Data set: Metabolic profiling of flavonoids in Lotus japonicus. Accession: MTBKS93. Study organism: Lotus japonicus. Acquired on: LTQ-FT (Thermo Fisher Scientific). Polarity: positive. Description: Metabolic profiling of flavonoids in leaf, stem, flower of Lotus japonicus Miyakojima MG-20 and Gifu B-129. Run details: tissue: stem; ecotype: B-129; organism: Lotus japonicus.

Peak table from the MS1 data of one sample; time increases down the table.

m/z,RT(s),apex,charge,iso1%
283.176,1481,3.5e4,-,-
311.607,1482,5.9e4,2,22
725.245,1482,2.9e4,1,40
311.608,1483,4.6e4,2,28
579.222,1483,3.0e4,1,30
611.322,1483,2.6e4,-,-
671.250,1483,2.1e4,1,39
601.264,1484,2.5e4,-,-
419.121,1485,7.7e4,-,-
441.103,1485,6.5e4,1,17
436.147,1485,4.6e4,1,17
250.210,1485,3.7e4,-,-
550.206,1485,3.6e4,1,25
766.272,1486,6.4e4,1,34
261.132,1486,4.0e4,-,-
825.299,1486,2.8e4,1,38
305.158,1487,8.9e4,-,-
295.269,1487,5.0e4,-,-
562.180,1488,2.4e4,-,-
252.218,1490,7.2e4,-,-
389.110,1490,4.0e4,-,-
406.136,1492,4.4e4,-,-
464.179,1492,4.2e4,1,16
250.210,1492,4.2e4,-,-
469.134,1493,3.0e4,-,-
305.584,1493,2.6e4,2,26
505.364,1494,4.5e4,-,-
305.582,1494,3.0e4,2,23
267.237,1494,2.7e4,-,-
300.203,1495,6.4e4,-,-
295.268,1497,5.6e4,-,-
305.158,1498,7.1e4,-,-
284.208,1499,4.4e4,-,-
576.152,1500,6.4e4,1,28
272.192,1501,5.6e4,-,-
575.270,1501,4.2e4,1,33
553.288,1502,5.7e4,1,23
387.128,1503,1.0e5,1,17
382.172,1503,9.9e4,1,15
570.315,1503,5.8e4,1,25
347.135,1503,5.8e4,1,13
737.175,1505,3.0e4,1,37
267.237,1507,2.9e4,-,-
389.110,1508,5.8e4,1,18
483.209,1508,4.2e4,1,22
411.092,1509,6.4e4,1,14
295.268,1509,5.7e4,-,-
406.136,1510,7.6e4,-,-
416.121,1510,2.6e4,-,-
250.210,1510,4.7e4,-,-
328.234,1511,6.9e4,-,-
283.176,1514,2.2e4,-,-
252.218,1515,8.1e4,-,-
300.203,1515,5.4e4,-,-
329.124,1516,3.8e4,-,-
267.237,1518,3.2e4,-,-
331.104,1519,4.0e4,1,9
329.124,1520,6.0e4,1,16
351.106,1521,6.3e4,1,14
284.208,1521,4.5e4,-,-
250.210,1522,4.7e4,-,-
346.151,1522,3.3e4,-,-
278.997,1522,2.7e4,-,-
1118.730,1524,2.6e4,-,-
470.359,1524,2.5e4,-,-
375.063,1525,4.0e4,-,-
284.208,1526,4.8e4,-,-
267.237,1526,3.6e4,-,-
365.122,1526,2.1e4,-,-
818.987,1526,2.1e4,-,-
564.101,1526,1.5e5,1,17
413.019,1526,1.4e5,1,12
405.024,1526,1.2e5,1,12
389.052,1526,9.9e4,1,13
395.069,1526,5.3e4,-,-
404.017,1526,4.7e4,-,-
814.993,1526,3.6e4,1,33
469.356,1527,8.7e4,-,-
417.014,1527,6.1e4,-,-
1123.686,1528,1.1e5,1,77
323.075,1529,7.3e4,-,-
483.209,1529,5.5e4,1,24
318.120,1529,5.4e4,-,-
883.214,1529,4.0e4,1,56
935.409,1530,1.0e5,2,78
363.141,1530,6.8e4,1,13
436.147,1531,7.5e4,1,25
441.102,1531,5.3e4,1,19
368.097,1531,4.2e4,-,-
419.120,1532,1.0e5,1,17
346.115,1532,3.9e4,1,18
267.237,1532,3.5e4,-,-
530.062,1532,2.4e4,-,-
295.268,1533,6.0e4,-,-
323.075,1534,1.1e5,1,14
318.120,1534,8.4e4,-,-
623.162,1534,3.6e4,-,-
909.371,1534,2.5e4,1,55
272.193,1535,4.7e4,-,-
376.034,1535,2.5e4,1,24
433.136,1536,1.4e5,1,19
455.118,1536,4.8e4,1,19
252.218,1537,7.4e4,-,-
250.210,1537,5.3e4,-,-
365.146,1537,3.0e4,1,23
382.172,1538,1.5e5,1,14
387.128,1538,1.4e5,1,15
347.135,1538,8.0e4,1,13
284.208,1538,4.2e4,-,-
252.218,1541,8.0e4,-,-
272.192,1541,5.0e4,-,-
406.245,1543,3.4e4,1,25
411.201,1543,3.3e4,-,-
353.197,1543,2.4e4,-,-
283.176,1543,2.1e4,-,-
530.284,1544,4.8e4,1,21
305.158,1544,4.6e4,-,-
427.183,1544,2.5e4,-,-
570.315,1544,2.3e4,-,-
444.209,1545,4.8e4,1,17
449.165,1545,3.1e4,-,-
553.288,1545,2.5e4,-,-
272.192,1548,5.7e4,-,-
284.208,1549,3.8e4,-,-
565.252,1551,7.3e4,1,27
578.307,1551,2.3e4,3,97
433.982,1552,2.6e4,2,38
300.203,1553,3.8e4,-,-
434.233,1553,2.1e4,-,-
284.208,1554,3.9e4,-,-
514.289,1554,3.2e4,1,29
252.218,1555,7.7e4,-,-
295.268,1555,6.0e4,1,9
505.363,1556,5.0e4,1,32
328.234,1556,4.6e4,-,-
300.203,1556,3.7e4,-,-
261.132,1556,3.6e4,-,-
252.218,1557,7.2e4,-,-
579.152,1558,1.3e5,1,30
250.210,1558,4.0e4,-,-
327.202,1560,2.2e4,-,-
268.083,1562,2.7e4,-,-
250.210,1563,3.7e4,-,-
449.101,1565,7.9e4,-,-
350.188,1566,5.7e4,-,-
367.161,1567,4.6e4,1,25
365.159,1569,5.2e4,-,-
444.209,1569,2.2e4,-,-
272.193,1569,4.5e4,-,-
250.210,1570,3.9e4,-,-
449.094,1570,2.4e4,-,-
433.136,1570,2.2e4,-,-
252.218,1571,5.7e4,-,-
489.103,1578,6.7e4,1,22
917.231,1580,4.5e4,-,-
449.093,1580,4.3e4,-,-
272.192,1580,6.2e4,-,-
252.218,1582,6.7e4,-,-
915.191,1582,2.4e4,1,47
1013.284,1584,3.8e4,1,52
867.224,1585,6.5e4,1,39
449.124,1585,3.3e4,1,38
587.161,1585,2.2e4,-,-
451.113,1586,9.6e4,1,32
449.128,1586,2.1e4,-,-
563.088,1587,2.2e4,-,-
252.218,1588,6.3e4,-,-
789.213,1589,6.0e4,1,36
272.192,1591,6.3e4,-,-
1075.263,1594,4.4e4,1,48
627.159,1594,4.1e4,-,-
261.132,1594,3.9e4,-,-
907.255,1594,3.3e4,1,36
476.179,1594,2.5e4,-,-
363.141,1596,7.4e4,-,-
295.268,1596,5.1e4,-,-
346.115,1597,7.8e4,1,17
252.218,1597,6.5e4,-,-
359.135,1598,1.3e5,-,-
368.097,1598,4.0e4,1,17
284.208,1598,3.6e4,-,-
381.117,1598,3.0e4,-,-
376.034,1598,2.1e4,-,-
250.210,1599,4.4e4,-,-
378.031,1599,2.2e4,-,-
300.203,1603,3.5e4,-,-
464.142,1604,5.6e4,-,-
469.097,1604,3.4e4,-,-
250.210,1604,4.2e4,-,-
284.208,1604,3.4e4,-,-
895.220,1604,2.2e4,-,-
295.268,1605,5.7e4,-,-
741.228,1606,3.7e4,1,56
567.268,1607,9.3e4,1,27
584.294,1607,5.4e4,1,27
589.250,1607,2.6e4,-,-
538.158,1607,2.4e4,-,-
250.210,1608,4.6e4,-,-
525.097,1608,3.1e4,-,-
855.331,1609,6.7e4,1,34
1025.457,1609,2.7e4,1,51
436.151,1609,2.1e4,-,-
850.376,1610,7.6e4,1,43
815.339,1610,2.7e4,-,-
470.359,1611,2.2e4,-,-
252.218,1612,7.5e4,-,-
324.203,1612,2.1e4,-,-
307.177,1613,2.6e4,-,-
284.208,1615,3.5e4,-,-
479.121,1616,8.6e4,1,23
390.222,1616,2.3e4,-,-
897.214,1617,7.9e4,-,-
252.218,1620,7.0e4,-,-
898.218,1620,3.3e4,1,37
916.229,1620,2.9e4,1,32
937.267,1621,3.6e4,1,45
642.225,1625,3.8e4,1,37
467.121,1625,2.7e4,-,-
505.364,1626,6.8e4,-,-
261.132,1626,3.8e4,-,-
1189.333,1626,3.1e4,1,51
449.094,1627,2.6e4,-,-
295.268,1628,5.2e4,-,-
252.218,1631,7.1e4,-,-
513.220,1631,3.4e4,-,-
367.161,1631,3.2e4,-,-
433.127,1633,1.1e5,-,-
711.181,1634,2.3e4,-,-
881.241,1635,1.2e5,1,49
305.158,1635,3.2e4,-,-
497.047,1635,2.7e4,-,-
452.110,1636,5.6e4,2,38
495.050,1636,5.0e4,-,-
499.046,1636,2.6e4,-,-
471.092,1636,2.2e4,-,-
781.221,1636,2.1e4,-,-
882.294,1637,1.3e5,1,35
478.194,1637,5.2e4,-,-
1041.416,1637,4.9e4,1,54
927.181,1637,3.4e4,-,-
668.175,1637,3.1e4,2,50
1026.989,1637,2.9e4,-,-
250.210,1638,4.9e4,-,-
776.265,1638,3.5e4,-,-
344.136,1639,1.3e5,1,14
349.091,1639,4.0e4,-,-
399.096,1639,2.3e4,-,-
469.356,1640,8.2e4,-,-
300.203,1640,3.0e4,-,-
420.225,1640,2.3e4,-,-
840.160,1640,2.3e4,-,-
800.228,1640,7.5e4,1,35
795.272,1640,3.7e4,-,-
408.599,1640,2.7e4,-,-
689.245,1641,5.4e4,1,34
581.153,1642,4.2e4,-,-
694.199,1642,2.1e4,-,-
389.146,1643,1.4e5,1,15
252.218,1643,7.9e4,-,-
328.234,1643,3.7e4,-,-
376.034,1643,2.5e4,-,-
378.031,1643,2.3e4,1,26
1123.687,1644,1.2e5,1,64
753.137,1644,7.9e4,1,28
389.157,1644,5.3e4,-,-
954.393,1644,4.1e4,1,53
756.237,1644,3.2e4,-,-
744.135,1644,2.1e4,-,-
411.139,1645,4.1e4,-,-
745.143,1645,3.6e4,-,-
300.203,1645,3.3e4,-,-
751.281,1645,3.2e4,-,-
482.088,1645,3.2e4,-,-
597.185,1646,6.7e4,1,34
295.269,1646,5.7e4,-,-
365.088,1646,4.8e4,2,32
594.170,1646,4.4e4,1,33
537.643,1646,3.7e4,2,58
735.188,1646,3.3e4,-,-
391.173,1646,3.2e4,-,-
710.196,1646,2.7e4,-,-
470.359,1646,2.7e4,-,-
982.975,1647,3.4e4,2,93
757.133,1647,2.4e4,-,-
490.082,1648,2.9e4,-,-
449.056,1649,4.4e4,-,-
378.031,1650,2.6e4,-,-
272.192,1653,6.2e4,-,-
642.225,1653,2.7e4,1,32
496.166,1655,4.0e4,1,25
381.134,1656,1.1e5,1,14
372.261,1656,2.6e4,-,-
425.180,1657,7.2e4,1,16
386.090,1657,6.7e4,1,22
420.225,1657,6.3e4,1,18
878.371,1660,3.4e4,1,38
506.189,1660,3.2e4,-,-
476.169,1660,2.3e4,-,-
883.327,1660,2.1e4,-,-
839.280,1661,2.4e4,1,44
919.278,1662,5.7e4,1,43
300.203,1662,3.1e4,-,-
553.091,1662,3.0e4,-,-
376.034,1662,2.6e4,-,-
795.200,1663,5.4e4,-,-
386.610,1663,3.3e4,2,30
327.109,1664,5.5e4,1,15
305.158,1664,3.3e4,-,-
440.151,1664,3.0e4,-,-
635.159,1664,2.6e4,2,72
386.612,1664,2.3e4,2,44
459.152,1665,1.1e5,1,22
785.255,1665,3.9e4,1,30
504.210,1665,3.4e4,-,-
554.099,1665,2.7e4,1,27
562.093,1666,7.5e4,1,23
478.126,1666,6.7e4,2,40
979.213,1666,5.2e4,1,46
707.199,1666,4.8e4,2,74
971.218,1666,3.5e4,1,47
917.299,1666,2.5e4,-,-
284.208,1666,4.3e4,-,-
579.153,1666,4.0e4,1,27
1067.432,1666,3.8e4,1,72
267.237,1666,3.4e4,-,-
566.089,1666,2.5e4,-,-
290.080,1666,2.4e4,2,26
252.218,1667,7.8e4,-,-
250.210,1667,5.0e4,-,-
543.105,1667,3.2e4,1,20
300.203,1667,2.9e4,-,-
1039.494,1667,2.4e4,2,116
380.193,1668,2.8e4,-,-
344.229,1669,4.3e4,-,-
856.350,1669,3.3e4,-,-
363.167,1669,2.6e4,-,-
385.149,1669,2.4e4,-,-
398.204,1670,6.5e4,-,-
861.306,1670,2.2e4,1,40
403.159,1671,4.3e4,1,28
409.185,1673,4.3e4,-,-
250.210,1673,4.3e4,-,-
371.229,1674,9.0e4,1,18
409.112,1674,4.7e4,-,-
404.157,1675,5.0e4,1,16
264.145,1675,2.9e4,-,-
252.218,1680,9.6e4,-,-
328.234,1682,3.8e4,1,18
411.201,1683,4.4e4,1,20
305.158,1683,2.7e4,-,-
261.132,1683,2.7e4,-,-
250.210,1684,4.0e4,-,-
496.166,1686,4.0e4,1,26
344.229,1686,3.5e4,-,-
811.923,1687,2.1e4,-,-
272.192,1688,5.8e4,-,-
302.125,1689,3.5e4,-,-
261.132,1691,2.8e4,-,-
433.115,1694,3.6e4,1,23
271.186,1694,2.2e4,-,-
267.237,1695,3.6e4,-,-
272.192,1695,6.3e4,-,-
505.364,1695,5.7e4,1,30
250.210,1695,4.9e4,-,-
261.132,1695,3.2e4,-,-
902.261,1696,4.3e4,1,41
378.031,1696,2.2e4,1,37
261.132,1698,2.8e4,-,-
588.195,1701,2.8e4,-,-
754.262,1701,2.2e4,1,41
252.218,1703,7.8e4,-,-
250.210,1704,5.1e4,-,-
582.279,1707,8.4e4,1,26
565.252,1708,4.2e4,-,-
587.234,1708,4.1e4,1,37
943.289,1709,3.4e4,1,46
344.229,1709,3.7e4,-,-
260.045,1709,2.5e4,-,-
344.012,1709,2.5e4,-,-
280.558,1709,2.1e4,-,-
506.189,1710,1.3e5,1,20
534.048,1710,5.9e4,-,-
751.210,1710,4.9e4,1,33
258.098,1710,3.8e4,-,-
511.145,1710,3.5e4,1,28
759.149,1710,3.4e4,1,49
746.254,1710,3.0e4,-,-
376.034,1710,2.5e4,-,-
263.054,1711,1.3e5,-,-
611.164,1711,6.3e4,1,27
495.246,1711,5.0e4,1,23
999.215,1711,4.4e4,1,48
525.101,1711,4.0e4,-,-
774.114,1711,3.7e4,-,-
849.350,1711,3.1e4,-,-
380.078,1712,9.1e4,-,-
250.210,1712,5.2e4,-,-
783.116,1713,6.9e4,1,34
775.122,1713,5.4e4,1,38
280.083,1713,2.5e4,-,-
